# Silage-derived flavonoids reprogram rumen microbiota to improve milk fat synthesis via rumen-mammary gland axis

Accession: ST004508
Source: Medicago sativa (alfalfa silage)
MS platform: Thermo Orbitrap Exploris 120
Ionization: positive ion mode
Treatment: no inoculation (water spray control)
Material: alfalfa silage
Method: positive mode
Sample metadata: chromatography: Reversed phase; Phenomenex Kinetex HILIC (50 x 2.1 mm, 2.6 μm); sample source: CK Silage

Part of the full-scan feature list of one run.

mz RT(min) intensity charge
226.1800 3.77 2.4e6 -
404.2795 3.77 2.2e6 1
645.3970 3.77 2.1e6 1
244.1905 3.77 1.8e6 -
319.1880 3.77 1.7e6 -
623.4149 3.77 1.5e6 -
200.2371 3.77 6.4e6 1
186.2214 3.77 3.6e6 -
288.2895 3.77 2.5e6 -
477.2744 3.77 2.5e6 1
293.1724 3.77 2.4e6 -
640.4420 3.77 2.1e6 1
509.1074 3.77 1.5e6 -
348.2155 3.77 1.4e6 -
753.4050 3.77 1.3e6 1
261.2059 3.78 5.2e6 1
241.1796 3.78 3.5e6 -
295.1515 3.78 3.4e6 -
775.3871 3.78 2.4e6 1
770.4326 3.78 1.4e6 1
979.4860 3.78 1.3e6 -
243.1952 3.78 1.0e7 1
85.0758 3.78 8.1e6 -
381.2610 3.78 7.3e6 1
179.1428 3.78 2.8e6 -
366.2249 3.78 2.8e6 1
103.0864 3.78 2.7e6 -
649.3943 3.78 2.6e6 1
432.2414 3.78 2.6e6 -
385.1625 3.78 2.2e6 -
409.2559 3.78 2.2e6 -
76.0392 3.78 1.5e6 -
380.2053 3.78 1.4e6 -
631.3836 3.78 1.3e6 1
791.4552 3.78 1.3e6 1
355.2462 3.79 8.4e6 1
243.1589 3.79 6.1e6 1
279.2316 3.79 5.7e6 1
214.2528 3.79 4.4e6 1
849.4241 3.79 3.9e6 1
424.3056 3.79 3.2e6 1
390.2848 3.79 3.0e6 1
418.2799 3.79 2.6e6 -
345.1689 3.79 2.5e6 -
315.2530 3.79 2.3e6 -
211.1327 3.79 2.2e6 -
297.2423 3.79 2.1e6 -
689.3874 3.79 2.0e6 1
473.3630 3.79 2.0e6 -
229.1433 3.79 2.0e6 -
297.1673 3.79 1.8e6 -
254.2476 3.79 1.6e6 -
450.2830 3.79 1.6e6 -
443.3868 3.79 1.5e6 -
437.3413 3.79 1.5e6 -
271.1902 3.79 1.5e6 -
197.1534 3.79 1.5e6 -
379.2088 3.79 1.2e6 -
333.2637 3.80 3.4e6 1
504.3323 3.80 2.1e6 -
193.1221 3.80 1.9e6 -
251.1253 3.80 1.8e6 -
436.2669 3.80 1.7e6 -
281.1148 3.80 1.6e6 -
663.3740 3.80 1.5e6 -
260.1855 3.80 1.4e6 -
681.3852 3.80 1.4e6 -
456.3553 3.80 1.4e6 -
813.4630 3.80 7.1e6 1
438.2641 3.80 6.9e6 1
288.2532 3.80 4.1e6 -
453.3364 3.80 4.1e6 1
423.2354 3.80 4.0e6 1
271.0964 3.80 3.9e6 -
637.4308 3.80 3.1e6 1
363.1567 3.80 1.9e6 -
835.4450 3.80 1.7e6 1
619.4203 3.80 1.6e6 -
667.4045 3.80 1.5e6 -
205.1585 3.80 1.4e6 -
211.0865 3.81 4.0e6 -
677.4236 3.81 2.5e6 1
643.3817 3.81 2.5e6 1
451.2303 3.81 2.4e6 1
469.3317 3.81 1.5e6 -
365.1723 3.82 4.0e6 1
425.2876 3.82 2.8e6 -
229.1797 3.82 2.6e6 -
433.1834 3.82 2.4e6 -
489.3575 3.82 2.0e6 1
703.3668 3.82 1.9e6 1
601.0979 3.82 1.8e6 -
693.4186 3.82 7.7e6 1
428.2280 3.82 3.2e6 1
459.3834 3.82 1.5e6 -
411.2149 3.82 1.4e6 -
424.2847 3.82 1.3e6 -
441.3728 3.83 7.2e6 1
344.2431 3.83 6.9e6 1
280.1542 3.83 6.2e6 1
